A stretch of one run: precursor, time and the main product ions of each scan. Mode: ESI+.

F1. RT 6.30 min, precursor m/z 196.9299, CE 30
(155.0859;100)

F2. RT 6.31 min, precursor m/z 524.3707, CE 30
(59.0607;100);(524.3682;1)

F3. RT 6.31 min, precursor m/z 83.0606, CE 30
(56.0498;2);(83.0606;100)

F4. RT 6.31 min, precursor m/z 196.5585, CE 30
(81.0701;70);(84.0446;100);(95.0856;74)

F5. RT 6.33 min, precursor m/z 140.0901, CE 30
(96.0446;2);(97.0842;7);(113.0792;2);(140.0901;100)

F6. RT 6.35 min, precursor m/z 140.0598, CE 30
(95.0687;7);(96.0445;8);(97.0842;100);(113.0792;30)

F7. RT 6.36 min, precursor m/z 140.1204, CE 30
(97.0842;100);(113.0792;27);(140.1164;15)

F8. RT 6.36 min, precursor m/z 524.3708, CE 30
(59.0607;100);(524.3737;1)

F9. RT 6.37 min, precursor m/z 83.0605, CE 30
(56.0499;2);(83.0606;100)

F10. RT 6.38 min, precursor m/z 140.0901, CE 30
(97.0842;8);(113.0794;2);(140.0901;100)

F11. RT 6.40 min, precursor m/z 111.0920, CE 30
(70.0654;22);(111.0920;100)

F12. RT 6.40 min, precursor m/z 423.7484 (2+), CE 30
(86.0966;66);(110.0717;28);(120.0811;100);(132.1024;16);(195.0885;13);(233.1655;33);(251.1512;22);(308.1727;10);(344.2032;11);(586.3362;14)

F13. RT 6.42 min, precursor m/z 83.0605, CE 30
(56.0497;2);(83.0606;100)

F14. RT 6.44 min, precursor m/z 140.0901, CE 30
(97.0843;6);(113.0790;2);(140.0901;100)

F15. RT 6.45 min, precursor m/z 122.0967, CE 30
(79.0543;1);(122.0967;100)

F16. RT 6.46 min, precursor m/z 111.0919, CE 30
(70.0653;21);(111.0919;100)

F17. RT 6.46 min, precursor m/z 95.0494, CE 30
(53.0392;7);(95.0493;100)

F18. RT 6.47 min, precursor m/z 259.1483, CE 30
(64.4003;90);(98.6831;93);(134.1564;100);(170.9767;82)

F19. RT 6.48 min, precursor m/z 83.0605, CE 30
(56.0499;3);(83.0606;100)

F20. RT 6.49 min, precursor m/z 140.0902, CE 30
(97.0842;7);(113.0792;3);(140.0901;100)

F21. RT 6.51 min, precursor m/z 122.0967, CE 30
(79.0544;1);(122.0968;100)

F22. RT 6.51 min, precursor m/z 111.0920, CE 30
(70.0654;24);(111.0920;100)

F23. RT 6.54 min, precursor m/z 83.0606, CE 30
(56.0498;2);(83.0606;100)

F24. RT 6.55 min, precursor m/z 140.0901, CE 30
(96.0446;1);(97.0841;7);(113.0793;1);(116.9725;1);(140.0901;100)

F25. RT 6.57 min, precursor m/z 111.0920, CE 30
(70.0654;22);(111.0920;100)

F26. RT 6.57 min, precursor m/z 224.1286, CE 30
(52.9319;1);(56.0479;1);(134.0972;1);(155.9750;3);(156.9820;1);(177.9572;3);(200.9731;5);(206.0813;1);(206.7543;1);(224.1288;100)

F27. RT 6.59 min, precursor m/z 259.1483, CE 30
(51.2953;26);(52.1283;26);(58.6272;27);(197.3582;59);(197.3772;100);(198.2607;34);(240.9285;27)

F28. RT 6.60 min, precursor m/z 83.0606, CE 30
(56.0499;2);(83.0606;100)

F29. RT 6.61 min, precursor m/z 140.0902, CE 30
(85.1189;1);(96.0447;2);(97.0844;6);(113.0791;2);(140.0902;100)

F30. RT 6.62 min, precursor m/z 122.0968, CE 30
(79.0545;2);(122.0968;100)

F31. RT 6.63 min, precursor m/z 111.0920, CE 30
(70.0654;21);(111.0920;100)

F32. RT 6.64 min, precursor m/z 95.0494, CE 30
(53.0390;11);(95.0494;100)

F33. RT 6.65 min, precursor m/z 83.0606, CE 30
(56.0498;2);(83.0606;100)

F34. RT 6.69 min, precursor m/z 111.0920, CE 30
(70.0654;22);(111.0920;100)

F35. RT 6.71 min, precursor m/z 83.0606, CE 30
(56.0499;2);(83.0606;100)

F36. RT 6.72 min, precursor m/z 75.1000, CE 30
(50.9104;1);(63.9613;1);(68.7408;1);(75.1000;100)

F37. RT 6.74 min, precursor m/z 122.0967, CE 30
(79.0544;1);(122.0968;100)

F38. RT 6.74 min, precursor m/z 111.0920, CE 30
(70.0654;22);(111.0920;100)

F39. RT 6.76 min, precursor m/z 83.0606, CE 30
(56.0499;2);(83.0606;100)

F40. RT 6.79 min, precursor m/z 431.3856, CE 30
(95.0858;35);(197.2302;29);(338.2589;37);(413.2885;100)

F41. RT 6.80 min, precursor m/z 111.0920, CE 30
(70.0654;22);(111.0920;100)

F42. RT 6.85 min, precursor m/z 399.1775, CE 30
(162.0554;100);(178.0504;1);(179.0530;1)

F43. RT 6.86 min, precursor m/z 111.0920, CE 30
(70.0653;22);(111.0919;100)

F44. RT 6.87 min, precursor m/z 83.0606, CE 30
(56.0499;2);(83.0606;100)

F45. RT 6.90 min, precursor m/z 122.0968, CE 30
(122.0606;5);(122.0968;100)

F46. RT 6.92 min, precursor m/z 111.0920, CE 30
(70.0654;22);(111.0920;100)

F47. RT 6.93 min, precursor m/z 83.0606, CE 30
(56.0500;3);(83.0606;100)

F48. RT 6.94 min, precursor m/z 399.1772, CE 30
(162.0554;100);(354.1195;2)

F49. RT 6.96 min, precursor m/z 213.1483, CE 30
(141.0008;7);(150.0856;9);(151.0919;36);(151.1247;6);(152.0981;17);(167.1424;4);(194.1089;29);(195.1151;100);(196.1213;43);(213.1461;4)

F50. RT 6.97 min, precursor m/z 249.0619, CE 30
(117.9877;2);(141.1124;1);(249.0619;100)

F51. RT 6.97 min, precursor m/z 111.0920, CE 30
(70.0654;22);(111.0920;100)

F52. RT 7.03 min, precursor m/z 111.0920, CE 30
(70.0654;21);(111.0920;100)

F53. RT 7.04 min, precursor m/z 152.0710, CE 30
(108.0808;1);(152.0710;100)

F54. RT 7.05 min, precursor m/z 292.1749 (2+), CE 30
(60.0811;18);(81.0701;13);(85.0286;100);(91.0545;14);(95.0857;17);(107.0860;14);(122.9248;16);(161.6055;14);(175.6208;14);(222.6611;12)

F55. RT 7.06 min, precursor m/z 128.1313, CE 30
(50.5238;4);(62.0462;4);(94.7951;4);(101.6350;4);(128.1315;100)

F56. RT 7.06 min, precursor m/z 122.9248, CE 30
(56.2320;91);(65.2587;84);(83.3115;87);(93.8887;100)

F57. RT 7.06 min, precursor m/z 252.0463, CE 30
(94.1049;35);(124.1441;36);(198.9722;100);(222.7874;37)

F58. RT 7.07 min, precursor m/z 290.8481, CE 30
(122.9248;100);(206.8861;8)

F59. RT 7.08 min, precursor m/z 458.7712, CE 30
(50.0210;1);(122.9248;100);(206.8865;45);(290.8486;5);(379.3507;1)

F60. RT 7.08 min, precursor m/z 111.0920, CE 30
(70.0654;22);(111.0920;100)

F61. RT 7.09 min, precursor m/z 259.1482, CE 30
(84.8346;95);(127.6166;100)

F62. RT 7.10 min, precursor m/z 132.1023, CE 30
(86.0966;100);(132.1019;2)

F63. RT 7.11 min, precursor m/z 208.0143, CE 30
(123.9284;6);(149.0606;8);(208.0144;100)

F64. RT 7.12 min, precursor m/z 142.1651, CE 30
(71.0684;18);(86.0968;38);(96.0528;39);(142.1651;100)

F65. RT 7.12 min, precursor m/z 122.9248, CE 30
(51.3506;90);(51.3686;99);(51.6806;98);(60.3217;97);(61.7667;100)

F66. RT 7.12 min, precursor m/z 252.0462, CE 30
(110.0896;90);(227.0967;100)

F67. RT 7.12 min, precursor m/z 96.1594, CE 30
(68.0497;27);(79.0545;26);(81.0575;100)

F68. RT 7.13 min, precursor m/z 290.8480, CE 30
(58.4089;1);(61.7164;1);(90.2866;1);(107.5714;1);(122.9248;100);(132.0359;1);(202.5646;2);(206.8863;10)

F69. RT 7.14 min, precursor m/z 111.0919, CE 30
(70.0653;22);(111.0919;100)

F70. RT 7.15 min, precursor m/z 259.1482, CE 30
(56.0935;77);(63.3320;73);(77.1039;74);(183.9940;100)

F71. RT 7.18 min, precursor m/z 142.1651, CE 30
(61.4177;2);(77.5055;2);(86.0964;3);(88.1620;2);(96.1595;100);(142.1652;2)

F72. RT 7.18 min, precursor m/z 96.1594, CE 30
(59.0550;12);(79.0546;28);(81.0574;100);(82.9687;12)

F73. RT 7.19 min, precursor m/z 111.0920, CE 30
(70.0653;21);(111.0920;100)

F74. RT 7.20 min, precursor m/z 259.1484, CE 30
(79.3737;24);(107.6277;23);(126.0667;100);(127.0697;52);(158.4638;23);(200.4097;50);(229.5613;24)

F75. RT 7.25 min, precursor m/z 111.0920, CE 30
(70.0653;22);(111.0919;100)

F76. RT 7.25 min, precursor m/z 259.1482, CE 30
(54.9134;85);(81.2786;79);(89.6427;78);(92.7983;91);(127.7196;87);(128.3930;83);(140.3853;95);(169.7020;80);(201.7391;87);(205.5717;100)

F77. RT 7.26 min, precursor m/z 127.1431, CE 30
(66.1156;7);(68.1297;18);(127.1430;100)

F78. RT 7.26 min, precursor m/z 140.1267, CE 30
(112.0949;6);(116.9723;8);(140.1270;100)

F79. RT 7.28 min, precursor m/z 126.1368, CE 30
(57.0243;1);(60.9091;1);(65.1093;4);(66.1155;4);(67.1234;19);(68.1297;9);(126.1368;100)

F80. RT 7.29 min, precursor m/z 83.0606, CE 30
(56.0501;1);(83.0606;100)

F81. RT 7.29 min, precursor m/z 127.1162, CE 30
(66.1156;36);(68.1297;100)

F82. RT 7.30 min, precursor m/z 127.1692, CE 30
(66.1156;39);(68.1297;100);(127.1718;4)

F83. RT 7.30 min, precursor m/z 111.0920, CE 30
(70.0654;23);(111.0919;100)

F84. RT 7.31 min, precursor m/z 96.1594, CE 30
(53.0028;10);(60.0751;10);(62.0890;100);(79.0545;18);(81.0575;45)

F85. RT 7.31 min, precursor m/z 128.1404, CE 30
(66.1156;28);(67.1189;33);(68.1297;75);(69.1330;100)

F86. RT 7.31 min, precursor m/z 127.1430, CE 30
(66.1156;7);(68.1297;18);(127.1431;100)

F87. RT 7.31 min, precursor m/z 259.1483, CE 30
(57.8502;78);(58.2806;94);(63.1140;74);(85.5781;100);(85.6761;95)

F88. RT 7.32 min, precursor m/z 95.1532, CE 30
(53.0391;94);(67.0544;100)

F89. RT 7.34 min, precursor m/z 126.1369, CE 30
(59.7928;2);(65.1095;3);(66.1156;4);(67.1235;16);(68.1298;8);(80.1310;3);(84.9598;3);(92.3323;2);(107.7245;3);(126.1368;100)

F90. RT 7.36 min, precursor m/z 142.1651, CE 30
(86.0965;100);(90.0580;50);(92.9449;64);(94.0781;56);(96.0530;78);(113.9636;77);(142.1642;81)

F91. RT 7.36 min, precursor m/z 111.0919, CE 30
(70.0654;23);(111.0920;100)

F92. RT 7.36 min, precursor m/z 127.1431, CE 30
(64.1032;1);(66.1156;7);(68.1297;18);(127.1431;100)

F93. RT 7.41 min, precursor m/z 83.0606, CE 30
(56.0501;2);(83.0606;100)

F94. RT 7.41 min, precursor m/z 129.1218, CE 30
(68.0498;3);(100.0950;5);(112.0952;100);(129.1218;34)

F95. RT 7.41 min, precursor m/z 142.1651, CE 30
(86.0966;39);(96.0529;100);(107.0552;26);(113.9638;28)

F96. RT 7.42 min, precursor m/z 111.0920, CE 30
(70.0654;22);(111.0920;100)

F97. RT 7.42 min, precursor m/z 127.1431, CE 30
(66.1156;7);(68.1297;18);(127.1431;100)

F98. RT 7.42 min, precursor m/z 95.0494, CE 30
(53.0390;8);(95.0495;100)

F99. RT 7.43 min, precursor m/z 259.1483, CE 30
(53.0574;40);(168.2827;52);(200.1823;100)

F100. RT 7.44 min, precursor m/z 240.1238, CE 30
(60.0286;1);(60.0314;1);(120.0813;1);(188.8007;1);(240.1238;100)

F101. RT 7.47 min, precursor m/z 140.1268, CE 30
(56.9702;4);(97.0765;4);(99.0999;6);(112.0955;7);(140.1271;100)

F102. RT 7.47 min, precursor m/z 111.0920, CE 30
(70.0654;21);(111.0920;100)

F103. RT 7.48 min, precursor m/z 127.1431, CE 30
(53.4164;1);(66.1156;3);(68.1297;15);(74.1510;1);(103.9380;2);(113.3756;2);(127.1431;100)

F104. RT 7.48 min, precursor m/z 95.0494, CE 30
(94.5293;7);(95.0493;100);(95.0604;27);(95.0853;11)

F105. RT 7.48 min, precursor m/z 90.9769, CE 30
(53.2723;98);(75.4896;88);(76.0227;100)

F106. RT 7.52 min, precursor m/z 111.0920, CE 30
(70.0653;23);(111.0919;100)

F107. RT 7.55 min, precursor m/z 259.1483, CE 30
(50.1903;66);(72.4722;78);(76.3949;71);(94.1555;81);(104.2764;68);(159.3488;79);(182.6033;77);(223.4412;68);(248.1070;100);(249.5118;69)

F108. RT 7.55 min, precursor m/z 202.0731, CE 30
(56.8089;1);(70.4251;1);(75.5839;1);(113.2171;2);(141.9989;2);(155.9604;1);(202.0730;100)

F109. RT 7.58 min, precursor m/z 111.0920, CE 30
(70.0654;23);(111.0920;100)

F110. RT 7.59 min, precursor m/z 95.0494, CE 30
(55.0701;8);(95.0496;100)

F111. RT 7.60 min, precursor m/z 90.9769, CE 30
(73.5156;100);(83.5618;96)

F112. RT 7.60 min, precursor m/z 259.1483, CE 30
(51.2306;62);(54.1087;67);(66.0810;68);(88.5933;85);(102.6613;72);(113.7170;68);(200.4250;83);(200.4433;100);(234.6568;73)

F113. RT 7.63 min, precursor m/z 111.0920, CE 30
(70.0654;22);(111.0920;100)

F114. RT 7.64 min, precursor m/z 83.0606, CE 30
(56.0498;1);(83.0606;100)

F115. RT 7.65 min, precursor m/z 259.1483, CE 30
(60.0431;100);(74.1079;92);(81.9675;96)

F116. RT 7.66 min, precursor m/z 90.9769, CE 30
(51.0967;79);(87.5247;100)

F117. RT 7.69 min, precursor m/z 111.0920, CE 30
(70.0654;22);(111.0920;100)

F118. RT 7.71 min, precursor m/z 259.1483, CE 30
(63.4458;81);(97.8137;85);(101.0578;80);(136.4288;95);(182.7822;100)

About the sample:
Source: Homo sapiens
MS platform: Thermo Q Exactive Plus Orbitrap
Time: time point 9
Method: HILIC, positive mode
Material: jejunum lumen supernatant
Run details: factor: Time point 9
Title: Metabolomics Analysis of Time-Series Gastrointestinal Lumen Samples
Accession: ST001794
